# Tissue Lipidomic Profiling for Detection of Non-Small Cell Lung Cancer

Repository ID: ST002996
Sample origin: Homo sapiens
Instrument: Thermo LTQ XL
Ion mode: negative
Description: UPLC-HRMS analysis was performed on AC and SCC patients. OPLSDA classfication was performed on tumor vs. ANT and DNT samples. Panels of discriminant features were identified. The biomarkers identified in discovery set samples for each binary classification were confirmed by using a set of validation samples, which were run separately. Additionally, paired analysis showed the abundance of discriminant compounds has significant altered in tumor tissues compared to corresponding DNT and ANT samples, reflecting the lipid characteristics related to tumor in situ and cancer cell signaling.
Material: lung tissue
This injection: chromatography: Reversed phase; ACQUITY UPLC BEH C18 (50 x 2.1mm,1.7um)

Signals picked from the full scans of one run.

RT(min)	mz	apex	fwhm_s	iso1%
0.38	455.1022	3.3e6	6	16
0.40	371.1367	1.0e6	5	-
0.42	170.8324	2.2e6	2	-
0.42	132.8667	1.9e6	8	-
0.44	217.0481	4.1e6	4	-
0.44	273.0383	3.2e6	4	-
0.44	377.0860	2.8e6	6	13
0.44	279.0391	2.0e6	4	-
0.44	245.0431	1.9e6	4	-
0.44	727.4010	1.7e6	6	35
0.44	256.0593	1.4e6	4	-
0.44	357.0555	1.3e6	4	-
0.48	248.9604	5.1e7	6	4
0.48	195.0245	5.3e6	6	-
0.48	330.0785	5.0e6	4	-
0.48	154.9727	4.9e6	6	-
0.48	215.0324	4.9e6	8	-
0.48	152.9771	4.5e6	6	-
0.48	145.0607	2.4e6	6	-
0.48	293.0493	2.4e6	7	-
0.48	334.0760	2.2e6	4	-
0.48	128.0341	1.9e6	13	-
0.48	259.9822	1.7e6	6	-
0.48	217.0294	1.6e6	8	-
0.48	268.8010	1.5e6	4	-
0.48	286.8616	1.2e6	7	-
0.48	288.8587	1.1e6	6	-
0.48	243.0622	1.1e6	8	-
0.48	220.8708	9.8e5	6	-
0.48	278.8298	9.6e5	6	-
0.48	284.7750	8.7e5	6	-
0.48	270.7980	7.9e5	4	-
0.48	323.0600	7.6e5	7	-
0.50	187.0413	5.5e7	8	6
0.50	246.9505	1.3e7	9	3
0.50	186.0449	1.3e7	6	7
0.50	124.0061	1.3e7	11	3
0.50	180.9722	5.3e6	9	-
0.50	146.0448	3.7e6	16	7
0.50	264.9345	3.5e6	9	-
0.50	267.0736	3.0e6	10	13
0.50	277.0737	3.0e6	10	17
0.50	181.9652	2.7e6	8	-
0.50	102.9554	2.5e6	9	-
0.50	238.9314	2.1e6	9	-
0.50	196.9099	2.0e6	10	-
0.50	148.9790	1.8e6	6	-
0.50	129.0159	1.7e6	7	-
0.50	179.0553	1.5e6	14	-
0.50	170.9433	1.5e6	8	-
0.50	296.8903	1.4e6	7	-
0.50	191.9942	1.4e6	10	-
0.50	139.9834	1.2e6	9	-
0.50	225.9862	1.2e6	8	-
0.50	306.9194	1.2e6	9	-
0.50	118.0497	1.2e6	15	-
0.50	228.9026	1.1e6	7	-
0.50	230.8997	1.0e6	7	-
0.50	316.9482	1.0e6	10	-
0.50	240.9730	1.0e6	7	-
0.50	216.0486	9.6e5	8	-
0.50	183.9623	9.2e5	8	-
0.50	276.8327	8.9e5	6	-
0.50	127.0365	8.7e5	9	-
0.50	113.9876	8.6e5	14	-
0.50	192.9892	8.5e5	5	-
0.50	151.0251	8.5e5	8	-
0.50	298.8877	7.9e5	8	-
0.50	150.8855	7.4e5	6	-
0.50	152.8826	7.2e5	6	-
0.50	203.0200	7.2e5	8	-
0.50	276.0775	7.1e5	7	-
0.52	201.0375	1.5e7	7	7
0.52	157.0108	1.1e7	10	6
0.52	146.9820	5.4e6	6	-
0.52	225.0613	1.8e6	16	-
0.52	236.0210	1.3e6	6	-
0.52	168.0269	1.2e6	11	-
0.52	104.9525	1.0e6	10	-
0.52	132.0291	1.0e6	18	-
0.52	115.0194	9.8e5	9	-
0.52	322.8934	9.4e5	7	-
0.52	254.9056	8.6e5	8	-
0.52	236.0150	8.5e5	11	-
0.52	282.9580	8.1e5	6	-
0.54	189.0570	1.5e6	8	-
0.54	128.9583	1.0e6	13	-
0.54	292.9870	9.4e5	7	-
0.54	111.0187	9.2e5	15	-
0.54	130.0862	9.0e5	10	-
0.54	172.9849	8.5e5	9	-
0.54	164.0708	7.6e5	10	-
0.54	413.1436	7.2e5	8	-
0.54	213.0489	7.0e5	11	-
0.54	332.9223	6.8e5	8	-
0.55	353.1610	2.7e6	11	20
0.55	138.0185	9.8e5	11	-
0.55	150.0411	8.2e5	13	-
0.55	315.0992	8.0e5	8	-
0.55	199.0971	6.6e5	10	-
